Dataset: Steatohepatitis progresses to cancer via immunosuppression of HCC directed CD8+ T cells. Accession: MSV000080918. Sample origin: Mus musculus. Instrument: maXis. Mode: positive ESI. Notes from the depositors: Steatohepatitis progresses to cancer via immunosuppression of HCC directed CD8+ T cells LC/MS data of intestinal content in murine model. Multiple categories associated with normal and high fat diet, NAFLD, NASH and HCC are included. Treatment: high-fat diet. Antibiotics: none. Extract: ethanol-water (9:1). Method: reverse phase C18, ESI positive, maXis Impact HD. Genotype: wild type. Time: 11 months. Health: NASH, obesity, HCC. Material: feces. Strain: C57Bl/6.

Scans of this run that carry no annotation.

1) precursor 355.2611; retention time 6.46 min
strong (>30%): 355.2611
medium (5-30%): 84.0800 119.0837 121.1029 131.0812 145.1000 147.1125 159.1152 227.1395 241.1907 261.1854 263.1029 329.1954 337.2487

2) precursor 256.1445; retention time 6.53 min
strong (>30%): 224.1251 233.1257 234.1299 245.1436
medium (5-30%): 84.0845 173.0549 196.0963 203.1018 212.1457 215.1162 223.1136 226.1161 247.0975 256.1451

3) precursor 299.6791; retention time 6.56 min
strong (>30%): 224.1257 229.1356 238.1410 247.1460 256.1489 265.1543 268.1599
medium (5-30%): 81.0710 171.1161 183.1014 215.1195 232.1427 274.1578 277.1618

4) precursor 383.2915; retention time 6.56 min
strong (>30%): 383.2875
medium (5-30%): 119.0834 133.1008 147.1128 159.1145 161.1286 171.1134 173.1300 213.1646 215.1793 329.2480 337.2538 347.2543 381.2599

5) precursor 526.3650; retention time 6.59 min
strong (>30%): 142.0251
medium (5-30%): 367.3369 385.3427

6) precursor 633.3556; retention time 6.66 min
strong (>30%): 633.3557
medium (5-30%): 111.0806 119.0857 145.0971 173.1019 238.1790 247.1579 271.1250 277.2183 318.2981 411.1968 471.2813 612.3950 631.3813

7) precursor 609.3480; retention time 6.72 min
strong (>30%): 357.2781 413.2351 431.2428 449.2573 609.3467
medium (5-30%): 161.1315 285.2428 313.2389 358.2836 395.2226 432.2466 450.2580 467.2674 599.4120

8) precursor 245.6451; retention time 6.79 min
strong (>30%): 225.1310 233.1333 234.1398 237.1428
medium (5-30%): 95.0876 131.0847 149.1333 169.0877 204.1202 206.1442 226.1292 234.7347 236.8741 243.1477

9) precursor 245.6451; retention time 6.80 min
strong (>30%): 225.1329 234.1375
medium (5-30%): 134.1033 148.1153 157.1017 167.0690 176.0941 188.0982 193.0927 211.1489 216.1299 233.1315 237.1448 244.1410

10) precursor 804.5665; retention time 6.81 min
strong (>30%): 357.2778 413.2648 415.2809
medium (5-30%): 355.2626 358.2794 408.3101 410.3275 414.2718 416.2840 433.2909 449.2551 608.4201 608.9230 609.4199

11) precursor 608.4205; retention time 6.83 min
strong (>30%): 357.2765 467.2662 608.4178
medium (5-30%): 358.2848 413.2344 429.2383 431.2566 447.2497 449.2567 599.9153 605.3684 605.4279 606.3853 606.4776

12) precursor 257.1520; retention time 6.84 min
strong (>30%): 225.1315 234.1371 246.1470
medium (5-30%): 149.1330 189.0444 197.1022 216.1214 217.0700 233.1273 235.1369 237.1401 239.1457 242.1369 243.1356

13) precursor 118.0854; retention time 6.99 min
strong (>30%): 118.0841
medium (5-30%): 100.1114

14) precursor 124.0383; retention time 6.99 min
strong (>30%): 124.0372
medium (5-30%): 113.9614
weak (<5%): 84.9613

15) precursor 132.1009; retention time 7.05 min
strong (>30%): 86.0965 132.0993
medium (5-30%): 112.0278 113.9623

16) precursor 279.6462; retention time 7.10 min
strong (>30%): 184.0736 240.0976
medium (5-30%): 86.0995 95.0843 104.1094 118.9205 125.0008 155.0852 166.9864 173.0276 180.9537 198.9998 241.1041 260.1654

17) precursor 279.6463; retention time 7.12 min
strong (>30%): 184.0726 240.0965
medium (5-30%): 93.0697 124.9970 132.0657 136.9297 154.9415 162.9455 185.0759 188.9232 193.0385 198.9675 224.1017 246.9792

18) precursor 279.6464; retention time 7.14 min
strong (>30%): 124.9976 133.0997 135.0743 136.9302 181.0254 184.0730 192.9543 225.1297 240.0976 241.1031 247.1429 252.1457 256.1405
medium (5-30%): 166.0650

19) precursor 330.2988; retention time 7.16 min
strong (>30%): 330.2983
medium (5-30%): 81.0721 134.9243 153.1293 160.1098 223.1717 252.2629 260.1915 270.2807 282.2758 288.1277 294.2823 311.2887 312.2864

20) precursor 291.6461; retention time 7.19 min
strong (>30%): 147.1139 184.0718
medium (5-30%): 99.0786 125.0007 140.1098 150.0401 151.0434 200.0514 224.1217 240.1024 253.1043 267.1299 271.1591 275.2000

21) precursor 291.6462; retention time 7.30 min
strong (>30%): 184.0711
medium (5-30%): 119.0825 133.0352 149.0959 169.1014 180.9631 198.9721 203.0519 238.1545 240.0992 245.0908 252.1294 264.1324 275.2574

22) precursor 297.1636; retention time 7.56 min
strong (>30%): 184.0724 256.0001 277.1521 286.1595
medium (5-30%): 97.1042 109.0998 237.9893 239.2352 240.0979 240.2369 252.9578 270.0137 277.2095 293.1424

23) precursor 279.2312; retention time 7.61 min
strong (>30%): 279.2343
medium (5-30%): 81.0676 83.0841 97.0992 105.0708 123.1155 124.9997 131.0862 149.1309 163.1139 181.0340 227.0667 240.0948 269.1597

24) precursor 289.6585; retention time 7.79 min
strong (>30%): 95.0833 135.1185 184.0712 237.9920 240.0972 252.9516 256.0006
medium (5-30%): 81.0710 104.1037 167.0433 241.1094 247.2415 272.9635 280.1499

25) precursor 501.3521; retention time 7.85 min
strong (>30%): 501.3538
medium (5-30%): 81.0699 171.1197 313.2737 459.2523 499.3708
weak (<5%): 149.0939 163.0752 194.0508 201.1629 223.1655 305.2488 435.4245 443.2638

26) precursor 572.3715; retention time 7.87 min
strong (>30%): 184.0705 572.3763
medium (5-30%): 88.0387 125.0009 171.1097 173.0214 215.1371 241.1942 295.2303 389.3046 554.3441 556.3727 569.3318 570.3721

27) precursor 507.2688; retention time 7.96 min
strong (>30%): 184.0726 507.2675
medium (5-30%): 104.1068 124.9986 176.9927 195.0020 313.2706 327.2888 365.3039 505.3541
weak (<5%): 147.1145 339.2822 504.3286 505.3151

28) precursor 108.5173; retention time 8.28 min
strong (>30%): 86.0043 96.0098 98.0136

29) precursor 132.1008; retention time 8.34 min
strong (>30%): 86.0972 132.0989
medium (5-30%): 78.9992 87.0992 113.9636

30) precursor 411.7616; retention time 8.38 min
strong (>30%): 118.9183 136.9312 154.9405 210.9650 411.7628
medium (5-30%): 85.0292 172.9493 190.9558 192.9579 228.9760 246.9881 303.1846 331.2742 383.1536

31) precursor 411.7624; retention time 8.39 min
strong (>30%): 85.0284 136.9277 411.7610
medium (5-30%): 118.9204 129.0702 130.0514 147.0762 148.0041 153.0755 154.9393 172.9503 210.9676 228.9749 265.2704

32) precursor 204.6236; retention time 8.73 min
strong (>30%): 149.0101 193.1149
medium (5-30%): 83.0828 107.0861 123.0794 130.9022 131.0011 137.1388 146.9620 163.0642 163.0950 167.0212 193.0782 202.1207

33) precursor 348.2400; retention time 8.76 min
strong (>30%): 112.0276 230.1342 348.2430
medium (5-30%): 121.0375 131.0009 149.0076 172.0322 223.0490 237.2261 311.1921 312.7431 327.1703 329.2626 346.2752

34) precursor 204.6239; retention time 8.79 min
strong (>30%): 131.0025 193.1163
medium (5-30%): 95.0872 121.1011 149.0130 184.1091 193.0890 194.1208 202.1220
weak (<5%): 112.9898 135.1153 167.0212

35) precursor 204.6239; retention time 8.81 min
strong (>30%): 131.0016 149.0126 193.1160
medium (5-30%): 81.0700 135.1162 167.0223 184.1077 194.1168 202.1205
weak (<5%): 107.0879 121.0994

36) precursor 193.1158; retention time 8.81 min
strong (>30%): 121.0972 131.0015 149.0121 167.0206 193.1184
medium (5-30%): 83.0850 92.9474 112.9896 129.9603 134.9583 139.9767 167.0423 178.9628 184.9954

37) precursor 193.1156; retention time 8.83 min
strong (>30%): 149.0110 193.1167
medium (5-30%): 120.0837 131.0009 135.0388 135.1145 149.1322 150.9683 164.9805 168.9888 169.9871 170.9810 176.9801 177.1670

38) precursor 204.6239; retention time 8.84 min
strong (>30%): 131.0010 149.0118 193.1152
medium (5-30%): 121.0974 167.0240 194.1196 202.1206
weak (<5%): 81.0695 109.0957 123.1138 137.0102 184.1093

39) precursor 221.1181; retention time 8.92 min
strong (>30%): 221.1197
medium (5-30%): 91.0549 92.1001 93.0684 105.0688 117.0703 130.9955 141.9126 149.0079 156.0878 157.0961 161.9479 167.0187 206.1397

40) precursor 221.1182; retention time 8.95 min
strong (>30%): 221.1179
medium (5-30%): 131.0012 136.0461 149.0099 167.0244 212.1095
weak (<5%): 97.0648 151.0748 157.0989 166.0816 175.0860 184.1019 195.0995 219.0638

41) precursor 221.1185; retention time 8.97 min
strong (>30%): 221.1184
medium (5-30%): 93.0280 118.0303 120.0879 131.0005 131.0810 153.0007 158.0858 161.1321 178.9529 194.0883 207.0552 209.1336 211.1193

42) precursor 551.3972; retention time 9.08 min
strong (>30%): 374.2570 374.7589
medium (5-30%): 131.0001 206.1240 243.1418 337.2012 375.2572 549.3787 551.3939
weak (<5%): 112.0284 197.1173 223.0464

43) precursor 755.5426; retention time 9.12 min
strong (>30%): 184.0718 377.2644 401.2641
medium (5-30%): 378.2681 386.2594 386.7592 398.2578 402.2691 403.2699 575.9008
weak (<5%): 398.7551

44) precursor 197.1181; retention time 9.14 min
strong (>30%): 81.0696 95.0849 131.0018 149.0109 167.0190 197.1185
medium (5-30%): 79.0572 109.0993 118.9996 121.0994 125.1029 135.1127 137.1306 189.1585

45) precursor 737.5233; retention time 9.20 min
strong (>30%): 184.0724 263.2356 335.1657 378.2680 383.2432 383.7437 384.2401 411.2023 560.3858 560.8840 561.3870
medium (5-30%): 337.2723 379.2726 409.1992

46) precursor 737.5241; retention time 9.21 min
strong (>30%): 184.0719 734.5670
medium (5-30%): 263.2380 377.2668 378.2679 379.2711 382.2431 383.2453 383.7439 384.2477 384.7442 560.3744 560.8818 735.5735

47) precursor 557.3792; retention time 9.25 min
strong (>30%): 557.3823
medium (5-30%): 383.2519 554.3527 555.3630
weak (<5%): 126.0246 145.0852 235.1340 247.1346 320.2318 332.1451 369.3301 538.3577 539.3632 555.4244

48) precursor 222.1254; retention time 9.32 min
strong (>30%): 149.0155 222.1271
medium (5-30%): 93.0676 131.0872 145.0990 152.1178 158.0743 161.9662 161.9917 167.0243 187.1062 201.1408 205.1833 205.2119

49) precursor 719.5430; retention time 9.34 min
strong (>30%): 365.2638 377.2661
medium (5-30%): 184.0757 263.2363 366.2734 368.2584 374.2574 378.2656 545.4064 716.4625 716.5388 717.4276 717.4879 719.5362

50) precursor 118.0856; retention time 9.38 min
strong (>30%): 118.0843
medium (5-30%): 97.0137

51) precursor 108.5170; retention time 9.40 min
strong (>30%): 87.0031 96.0099 97.0170 98.9500
medium (5-30%): 104.0406

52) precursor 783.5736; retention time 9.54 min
strong (>30%): 184.0721 403.2816 783.5728
medium (5-30%): 86.0971 146.9813 404.2857 577.5198 599.5019 600.5000 723.4966 724.4976 780.5464
weak (<5%): 185.0794

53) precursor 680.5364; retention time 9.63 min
strong (>30%): 353.2651
medium (5-30%): 350.2571 354.2681 515.3964
weak (<5%): 350.7592 515.8980

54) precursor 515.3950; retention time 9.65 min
strong (>30%): 350.2573 513.3543
medium (5-30%): 112.0279 126.0220 142.0249 231.1425 331.2153 350.7589
weak (<5%): 131.0001 313.1989 359.2684 462.2637 463.2606 512.3252

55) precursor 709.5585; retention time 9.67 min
strong (>30%): 353.2634 379.2803 380.2848
medium (5-30%): 354.2671
weak (<5%): 363.2672

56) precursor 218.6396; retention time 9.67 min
strong (>30%): 130.9999 149.0089 207.1302
medium (5-30%): 78.0452 81.0697 83.0830 97.1012 98.9783 121.0993 167.0193 197.0846 208.1373 209.1287 216.1420

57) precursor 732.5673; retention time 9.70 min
strong (>30%): 379.2811
medium (5-30%): 244.1504 376.2722 376.7747 380.2847 554.4209 554.9213
weak (<5%): 377.2757

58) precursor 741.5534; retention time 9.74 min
strong (>30%): 385.2594 385.7613 386.2583
medium (5-30%): 241.0210 253.1375 265.2514 379.2805 380.2837 381.2879 384.2611 386.7584 413.2198 415.2125 564.4068

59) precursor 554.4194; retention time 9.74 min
strong (>30%): 244.1494 376.2726 376.7759
medium (5-30%): 112.0268 121.0333 265.2511 321.2103 339.2210 357.2285 377.2717 395.2493 554.4199
weak (<5%): 223.0463

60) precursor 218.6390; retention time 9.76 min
strong (>30%): 95.0840 109.1004 121.1028 131.0000 149.0107 167.0216 207.1313
medium (5-30%): 83.0866 123.1186 143.1191 177.1656 198.1281 216.1302 217.1018

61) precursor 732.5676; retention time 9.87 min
strong (>30%): 379.2807
medium (5-30%): 376.2731 376.7751 380.2841 554.4207
weak (<5%): 554.9218

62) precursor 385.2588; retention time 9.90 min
strong (>30%): 95.0873 135.1135 245.0309 247.2392 265.2482 266.2576 339.2891 354.1992 385.2556
medium (5-30%): 207.1319 235.0178 313.2907 329.1220 383.2751

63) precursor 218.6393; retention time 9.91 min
strong (>30%): 149.0116 207.1313
medium (5-30%): 97.1004 130.9987 135.1189 167.0242 198.1282 217.1014
weak (<5%): 132.0047

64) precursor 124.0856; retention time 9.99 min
strong (>30%): 124.0856
medium (5-30%): 100.9524

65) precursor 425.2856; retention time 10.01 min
strong (>30%): 425.2868
weak (<5%): 75.0424 147.1146 165.0886 183.0416 191.0044 245.2258 365.2705 376.7384 392.3482 407.3565 411.7460 423.2821 423.3506

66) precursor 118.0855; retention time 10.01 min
strong (>30%): 118.0874
medium (5-30%): 76.9334
weak (<5%): 97.0041

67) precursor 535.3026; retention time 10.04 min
strong (>30%): 533.3817 535.3041
medium (5-30%): 95.0846 119.0843 142.0273 163.1440 221.1568 339.2162 346.2746 397.3729 478.3250 517.3832 532.3678
weak (<5%): 401.0353

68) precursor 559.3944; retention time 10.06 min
strong (>30%): 557.3804 559.3946
medium (5-30%): 249.1853 543.4080 556.3724 556.4753 557.4576
weak (<5%): 119.0841 163.1475 173.1156 179.1411 256.1610 514.3369 542.3828

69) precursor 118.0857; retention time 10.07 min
strong (>30%): 118.0851
medium (5-30%): 75.9469

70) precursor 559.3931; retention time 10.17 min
strong (>30%): 557.3799 559.3936
medium (5-30%): 376.4228 539.3741 541.4004 556.3698 557.4546
weak (<5%): 187.1485 205.1172 407.2780 427.2697 540.3863 543.4079

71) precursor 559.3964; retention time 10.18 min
strong (>30%): 557.3821 559.3967
medium (5-30%): 541.3757 556.3745
weak (<5%): 539.3716

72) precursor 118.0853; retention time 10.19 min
strong (>30%): 118.0847
medium (5-30%): 112.9888

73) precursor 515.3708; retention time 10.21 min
strong (>30%): 513.3543 515.3707
medium (5-30%): 189.1210 191.1024 290.1829
weak (<5%): 93.0665 142.0285 190.1308 323.2374 339.2296 495.3448 513.2471

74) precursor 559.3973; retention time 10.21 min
strong (>30%): 557.3782 559.3967
medium (5-30%): 382.2775 540.3781 541.3933 556.3655 556.4483 557.4600
weak (<5%): 135.1105 173.1336 263.1570 335.2077 515.7604 521.4232

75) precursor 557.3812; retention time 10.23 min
strong (>30%): 557.3787
medium (5-30%): 109.1025 162.0152 304.1586 339.2227 347.2546 538.4173 554.4356 555.3626 555.4467
weak (<5%): 446.3202 471.2327 491.3867 537.4166

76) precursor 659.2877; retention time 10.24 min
strong (>30%): 659.2874
medium (5-30%): 639.3175 657.4628
weak (<5%): 164.0160 173.1301 305.1726 521.5054 582.2581 639.3586 639.4047 655.4609 656.4504 656.4991 657.5245

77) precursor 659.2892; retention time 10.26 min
strong (>30%): 657.4752 659.2861
medium (5-30%): 140.0684 184.0714 263.1693 584.2261 656.4383 656.4739
weak (<5%): 207.1344 238.8155 337.2823 377.2307 599.5035 641.3345

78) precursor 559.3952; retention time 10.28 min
strong (>30%): 557.3811 559.3954
medium (5-30%): 301.2110 539.3708 541.3790 556.3612 557.4382
weak (<5%): 140.0447 263.1615 500.4029 543.3858 545.4109 556.4902 557.2936

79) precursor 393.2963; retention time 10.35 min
strong (>30%): 393.2976
medium (5-30%): 142.9814 189.0029 203.0228 217.1232 243.0496 313.1684 313.2021 331.1806 349.1889 364.2103 370.2821 391.2808 391.3362

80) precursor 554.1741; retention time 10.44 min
strong (>30%): 223.0617 225.0414 299.0597 355.0690 371.0985
medium (5-30%): 207.0325 224.0618 266.9977 283.0302 285.0112 297.0802 356.0658 372.0994 373.1002

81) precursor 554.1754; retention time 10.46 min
strong (>30%): 223.0614 225.0430 299.0612 355.0698 371.1006 372.1022
medium (5-30%): 224.0640 226.0430 281.0511 285.0085 297.0813 356.0665 357.0697 373.0951

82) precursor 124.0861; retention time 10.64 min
strong (>30%): 124.0860
weak (<5%): 115.9611

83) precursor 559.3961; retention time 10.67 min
strong (>30%): 557.3798 559.3949
medium (5-30%): 81.0707 557.4520
weak (<5%): 97.0624 121.1089 135.0837 223.0607 260.9712 341.3137 359.2942 521.4245 541.3736 543.4011

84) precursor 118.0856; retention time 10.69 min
strong (>30%): 118.0863
medium (5-30%): 103.9634

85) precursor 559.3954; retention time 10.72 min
strong (>30%): 557.3804 559.3986
medium (5-30%): 167.1037 541.3974 556.3680 557.4696
weak (<5%): 126.9153 129.0669 279.2345 345.2542 357.0725 407.2911 521.4162 557.3029

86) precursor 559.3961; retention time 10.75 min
strong (>30%): 557.3795 559.3947
medium (5-30%): 556.3762 557.4545
weak (<5%): 112.0170 235.1394 251.1992 319.2547 333.2766 391.3542 407.3141 521.4360 540.4666 556.4516

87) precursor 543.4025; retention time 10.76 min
strong (>30%): 541.3893 543.3988
medium (5-30%): 189.1266 219.1315 320.2335 525.3827 540.3738
weak (<5%): 207.0692 246.1576 303.2225 318.2152 337.2634

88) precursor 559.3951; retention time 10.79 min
strong (>30%): 557.3759 559.3919
medium (5-30%): 167.1091 207.2100 249.1861 275.2003 278.1436 335.1363 489.2724 523.4327 527.4077 542.3884 556.3896 557.4515

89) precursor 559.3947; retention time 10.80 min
strong (>30%): 557.3742 559.3951
medium (5-30%): 415.3639 556.3627 557.4520
weak (<5%): 137.1352 149.0941 189.1772 280.1515 329.2504 349.3064 539.4191 541.3671 543.3879

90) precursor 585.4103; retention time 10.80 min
strong (>30%): 585.4114
medium (5-30%): 97.1014 106.0452 126.0180 183.1166 299.1391 317.2040 397.3626 582.3837 582.4297 583.4041 583.4572
weak (<5%): 177.1273 549.3942

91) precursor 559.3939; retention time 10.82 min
strong (>30%): 557.3793 557.4514 559.3934
medium (5-30%): 167.1080 261.1422 279.2357 540.4645 556.3740
weak (<5%): 145.1041 149.0953 331.2462 363.3286 409.2906 503.4271
